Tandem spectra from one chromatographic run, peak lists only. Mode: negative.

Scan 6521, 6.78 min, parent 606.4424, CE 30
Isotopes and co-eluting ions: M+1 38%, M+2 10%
257.213 / 1.9
348.223 / 0.5
531.411 / 0.6
552.317 / 0.7
606.442 / 100.0

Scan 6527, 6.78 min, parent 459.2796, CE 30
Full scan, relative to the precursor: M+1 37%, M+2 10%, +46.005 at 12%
375.185 / 48.6
376.189 / 4.4
401.134 / 5.5
401.202 / 100.0
402.206 / 7.9
443.249 / 29.6

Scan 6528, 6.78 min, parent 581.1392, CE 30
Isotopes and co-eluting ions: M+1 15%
61.989 / 38.5
110.141 / 35.8
116.929 / 43.2
180.891 / 33.8
186.944 / 34.9
281.251 / 37.4
431.706 / 35.8
534.139 / 42.3
535.140 / 100.0

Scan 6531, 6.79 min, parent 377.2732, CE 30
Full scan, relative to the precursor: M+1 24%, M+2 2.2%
86.938 / 97.6
169.959 / 83.3
209.180 / 82.3
252.125 / 100.0
289.744 / 81.8
305.999 / 82.3

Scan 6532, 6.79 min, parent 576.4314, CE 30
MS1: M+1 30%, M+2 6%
64.049 / 4.3
96.960 / 7.6
152.997 / 0.5
576.431 / 100.0

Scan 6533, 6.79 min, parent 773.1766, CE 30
152.996 / 4.5
281.249 / 100.0
282.252 / 4.2
283.264 / 8.0

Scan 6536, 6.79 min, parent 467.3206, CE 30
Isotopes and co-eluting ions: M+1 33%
51.925 / 4.3
96.960 / 1.7
467.321 / 100.0

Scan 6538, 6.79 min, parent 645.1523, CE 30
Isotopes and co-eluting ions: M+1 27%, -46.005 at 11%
152.997 / 5.4
255.234 / 7.9
399.083 / 4.5
466.283 / 4.4
511.168 / 10.4
512.168 / 32.8
513.168 / 20.5
627.522 / 100.0

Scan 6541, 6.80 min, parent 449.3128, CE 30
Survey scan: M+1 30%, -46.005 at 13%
116.072 / 14.2
159.085 / 33.8
227.006 / 17.6
269.034 / 41.5
270.035 / 20.3
271.032 / 100.0
272.035 / 12.3
391.217 / 16.0
414.191 / 13.6
449.311 / 39.0

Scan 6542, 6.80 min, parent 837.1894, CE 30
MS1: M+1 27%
116.929 / 74.4
152.997 / 66.9
241.012 / 99.0
269.249 / 56.3
281.248 / 63.5
283.266 / 100.0
531.103 / 60.5
785.654 / 50.2
786.654 / 66.1
818.326 / 67.9

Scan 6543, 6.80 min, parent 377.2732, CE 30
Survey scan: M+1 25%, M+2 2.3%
51.423 / 79.2
265.437 / 74.8
339.930 / 100.0

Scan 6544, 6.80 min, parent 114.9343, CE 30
71.014 / 0.9
97.932 / 2.2
112.997 / 0.6
114.934 / 100.0

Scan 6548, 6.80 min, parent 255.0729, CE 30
81.056 / 100.0
84.045 / 89.9
85.928 / 89.6
121.915 / 90.6

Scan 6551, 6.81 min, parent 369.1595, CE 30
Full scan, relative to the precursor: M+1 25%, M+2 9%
168.990 / 63.9
176.189 / 18.0
177.919 / 15.6
200.791 / 15.4
209.069 / 26.7
225.843 / 17.1
323.155 / 52.2
323.336 / 100.0

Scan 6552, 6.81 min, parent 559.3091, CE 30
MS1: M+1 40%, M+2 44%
132.963 / 23.1
166.033 / 18.3
204.988 / 19.3
225.185 / 21.2
298.347 / 24.2
391.234 / 100.0
468.138 / 22.5
559.316 / 21.4

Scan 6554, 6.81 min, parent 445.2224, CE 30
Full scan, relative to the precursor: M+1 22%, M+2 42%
130.958 / 47.7
198.842 / 42.8
331.268 / 55.8
353.893 / 44.8
360.154 / 90.6
361.153 / 100.0
409.244 / 58.0
428.218 / 58.4

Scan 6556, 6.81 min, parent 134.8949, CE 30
134.048 / 0.9
134.866 / 4.9
134.895 / 100.0
134.916 / 0.5
134.922 / 0.6
134.939 / 0.6

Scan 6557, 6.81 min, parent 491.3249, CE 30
96.960 / 6.7
433.264 / 40.4
434.266 / 5.3
491.321 / 100.0

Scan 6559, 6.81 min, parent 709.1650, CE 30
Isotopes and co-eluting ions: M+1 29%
152.996 / 40.0
241.218 / 46.4
253.218 / 39.3
255.233 / 56.2
279.234 / 75.4
281.253 / 31.3
388.970 / 76.1
541.254 / 78.1
583.302 / 100.0
651.344 / 51.9

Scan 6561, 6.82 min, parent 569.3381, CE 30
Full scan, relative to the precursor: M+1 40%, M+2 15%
391.235 / 100.0
392.237 / 10.9
523.332 / 4.2

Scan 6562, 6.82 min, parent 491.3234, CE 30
96.960 / 6.1
433.264 / 39.8
434.266 / 5.5
491.321 / 100.0

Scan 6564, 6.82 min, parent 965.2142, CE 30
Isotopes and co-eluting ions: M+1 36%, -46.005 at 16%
116.929 / 67.5
539.088 / 62.2
559.096 / 55.0
579.104 / 97.5
599.109 / 100.0
619.112 / 81.1
639.120 / 54.7
659.128 / 51.7
679.139 / 61.7
699.140 / 54.9

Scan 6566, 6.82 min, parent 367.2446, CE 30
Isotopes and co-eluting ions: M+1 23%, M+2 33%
323.295 / 100.0

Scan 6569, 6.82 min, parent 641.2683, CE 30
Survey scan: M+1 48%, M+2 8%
116.929 / 87.5
341.306 / 7.3
437.199 / 12.1
463.274 / 100.0
464.273 / 8.3
470.213 / 14.3
471.211 / 9.1
505.322 / 98.7
506.322 / 10.8
508.327 / 7.5

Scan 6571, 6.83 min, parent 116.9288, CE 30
99.926 / 2.0
116.929 / 100.0

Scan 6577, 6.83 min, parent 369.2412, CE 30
168.990 / 52.3
209.067 / 28.2
273.258 / 23.4
297.130 / 20.2
323.155 / 45.4
323.332 / 100.0

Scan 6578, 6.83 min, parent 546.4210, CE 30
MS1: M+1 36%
96.960 / 8.2
213.186 / 1.6
511.170 / 2.1
529.176 / 0.7
546.421 / 100.0

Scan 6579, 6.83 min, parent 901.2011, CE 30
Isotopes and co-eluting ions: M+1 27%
96.960 / 21.3
100.084 / 20.8
114.935 / 41.4
116.929 / 100.0
555.101 / 25.3
575.106 / 27.4
595.113 / 23.3
750.456 / 46.1
751.457 / 21.9
842.539 / 21.1

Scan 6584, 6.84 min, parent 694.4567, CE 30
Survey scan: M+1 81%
78.959 / 2.4
152.996 / 5.3
241.218 / 9.5
242.221 / 2.5
277.219 / 2.5
279.234 / 11.2
629.524 / 4.7
647.535 / 9.8
648.537 / 4.5
694.458 / 100.0

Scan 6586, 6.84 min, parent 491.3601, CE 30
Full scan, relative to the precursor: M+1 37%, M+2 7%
96.960 / 31.5
433.264 / 100.0
434.267 / 12.8

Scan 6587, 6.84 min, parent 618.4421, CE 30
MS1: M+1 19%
269.213 / 2.4
350.237 / 0.9
511.170 / 1.5
618.442 / 100.0

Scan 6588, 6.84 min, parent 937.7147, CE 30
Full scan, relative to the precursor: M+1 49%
100.934 / 28.0
116.929 / 95.5
241.216 / 25.3
269.249 / 34.2
279.235 / 100.0
281.250 / 36.6
526.188 / 49.8
540.198 / 45.4
541.213 / 81.1
627.261 / 25.6

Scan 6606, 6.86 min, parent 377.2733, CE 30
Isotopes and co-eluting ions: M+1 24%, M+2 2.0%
55.984 / 24.5
68.967 / 24.7
96.961 / 28.9
108.862 / 24.6
108.978 / 26.7
170.001 / 25.0
201.050 / 24.6
232.200 / 29.8
243.786 / 30.7
283.265 / 100.0

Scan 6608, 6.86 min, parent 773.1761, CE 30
152.996 / 4.4
281.249 / 100.0
283.264 / 7.1

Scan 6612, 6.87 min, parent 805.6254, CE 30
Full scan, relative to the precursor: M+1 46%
255.234 / 20.6
256.237 / 5.4
281.249 / 38.8
282.253 / 19.1
283.265 / 5.7
627.522 / 100.0
628.524 / 19.4
759.613 / 4.3

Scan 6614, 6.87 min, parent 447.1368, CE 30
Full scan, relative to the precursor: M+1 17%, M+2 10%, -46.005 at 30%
95.976 / 4.7
225.009 / 10.5
255.159 / 5.6
269.035 / 100.0
270.035 / 6.2
375.148 / 5.4

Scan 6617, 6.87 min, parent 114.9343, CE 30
97.932 / 2.0
114.934 / 100.0

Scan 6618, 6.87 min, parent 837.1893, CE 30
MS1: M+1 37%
116.929 / 100.0
152.997 / 48.8
241.013 / 75.2
269.249 / 69.1
281.249 / 50.2
283.265 / 86.4
491.090 / 45.8
704.233 / 52.6
818.323 / 70.7
819.323 / 86.8

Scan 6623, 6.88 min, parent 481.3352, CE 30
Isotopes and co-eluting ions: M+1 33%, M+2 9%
96.960 / 0.6
390.968 / 0.7
391.235 / 15.4
392.238 / 1.8
409.308 / 0.8
430.029 / 0.7
481.337 / 100.0

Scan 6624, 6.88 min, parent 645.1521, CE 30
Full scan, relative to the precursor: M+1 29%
152.997 / 4.0
255.234 / 9.9
391.237 / 4.3
511.169 / 11.4
512.171 / 35.2
513.171 / 23.4
626.256 / 4.2
627.522 / 100.0

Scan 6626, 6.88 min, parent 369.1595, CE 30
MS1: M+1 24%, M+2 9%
168.989 / 56.5
209.069 / 21.6
323.155 / 50.6
323.332 / 100.0

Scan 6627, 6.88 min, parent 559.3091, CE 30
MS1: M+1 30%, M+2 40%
160.144 / 14.2
227.202 / 26.9
391.236 / 100.0
559.306 / 19.2

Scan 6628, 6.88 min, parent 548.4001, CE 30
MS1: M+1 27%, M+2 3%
60.934 / 2.9
96.960 / 3.0
152.996 / 3.8
241.218 / 6.5
269.250 / 3.3
487.383 / 29.1
488.386 / 18.7
489.384 / 3.1
513.171 / 3.5
548.400 / 100.0

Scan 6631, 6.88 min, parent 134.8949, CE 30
134.048 / 1.0
134.866 / 5.4
134.895 / 100.0
134.916 / 0.5
134.922 / 0.6
134.940 / 0.6

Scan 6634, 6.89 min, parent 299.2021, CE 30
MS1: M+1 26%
282.996 / 2.0
299.202 / 100.0

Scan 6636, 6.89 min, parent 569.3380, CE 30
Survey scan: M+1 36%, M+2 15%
391.235 / 100.0
392.237 / 11.0
523.332 / 5.1

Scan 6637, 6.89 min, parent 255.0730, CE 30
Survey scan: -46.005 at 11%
60.994 / 97.3
88.999 / 100.0

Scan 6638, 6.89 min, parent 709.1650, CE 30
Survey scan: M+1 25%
241.218 / 28.3
253.218 / 24.7
255.234 / 26.5
279.233 / 52.3
299.202 / 100.0
388.971 / 36.5
409.247 / 23.6
541.253 / 65.6
583.300 / 54.9
651.342 / 36.2

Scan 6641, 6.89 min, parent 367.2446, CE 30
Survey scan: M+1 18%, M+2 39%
52.903 / 6.3
297.001 / 6.2
299.204 / 21.2
309.101 / 12.8
345.990 / 6.5
349.170 / 100.0
349.277 / 8.1
359.062 / 6.8

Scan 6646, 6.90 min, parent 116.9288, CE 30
99.926 / 2.0
116.929 / 100.0

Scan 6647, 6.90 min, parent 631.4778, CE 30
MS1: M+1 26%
299.202 / 100.0
300.206 / 7.7
461.099 / 21.6
462.100 / 5.5
463.099 / 13.3
585.300 / 24.1
631.471 / 4.5

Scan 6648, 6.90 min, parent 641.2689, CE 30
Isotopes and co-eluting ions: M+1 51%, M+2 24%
116.929 / 100.0
437.199 / 5.6
463.275 / 85.1
464.278 / 5.9
470.214 / 7.5
471.213 / 9.2
505.321 / 61.7
506.328 / 9.8
508.324 / 10.8
584.297 / 4.6

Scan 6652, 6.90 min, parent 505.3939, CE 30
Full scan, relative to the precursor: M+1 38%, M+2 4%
96.960 / 6.2
282.995 / 0.5
459.330 / 2.5
505.395 / 100.0

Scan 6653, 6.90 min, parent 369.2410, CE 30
81.978 / 24.6
117.856 / 24.0
168.990 / 84.5
172.915 / 24.2
209.068 / 29.1
323.154 / 57.1
323.332 / 100.0
354.188 / 31.1

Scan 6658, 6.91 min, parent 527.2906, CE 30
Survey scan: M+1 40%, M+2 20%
116.929 / 12.6
391.235 / 100.0
392.238 / 14.8
394.236 / 7.4
465.256 / 4.5
481.287 / 7.1

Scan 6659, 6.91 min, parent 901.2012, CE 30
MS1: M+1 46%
96.960 / 21.2
100.084 / 24.4
114.934 / 38.9
116.929 / 100.0
529.396 / 20.8
555.100 / 18.1
615.123 / 15.1
675.139 / 20.9
750.453 / 38.6
842.533 / 23.3

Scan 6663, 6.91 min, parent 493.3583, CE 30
54.927 / 4.2
96.960 / 100.0
435.263 / 9.3

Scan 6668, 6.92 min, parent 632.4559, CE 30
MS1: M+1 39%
283.228 / 1.9
299.203 / 5.1
300.205 / 2.3
348.219 / 0.8
366.231 / 0.8
462.100 / 2.1
463.097 / 1.4
464.098 / 1.1
586.303 / 2.6
632.458 / 100.0

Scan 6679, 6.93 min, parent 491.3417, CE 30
433.264 / 100.0
434.266 / 13.5

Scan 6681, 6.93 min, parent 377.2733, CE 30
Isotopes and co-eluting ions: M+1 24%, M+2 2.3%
111.493 / 80.8
177.068 / 100.0

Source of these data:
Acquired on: Thermo Orbitrap Exploris 120
This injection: strain: isolate B61; group: psychrophile; method: negative ion mode; treatment: psychrophilic isolate inoculated, 6.5 C for 10 days; material: sterilized milk culture; chromatography: Reversed phase; ACQUITY UPLC HSS T3 (150 x 2.1mm,1.8um)
Dataset: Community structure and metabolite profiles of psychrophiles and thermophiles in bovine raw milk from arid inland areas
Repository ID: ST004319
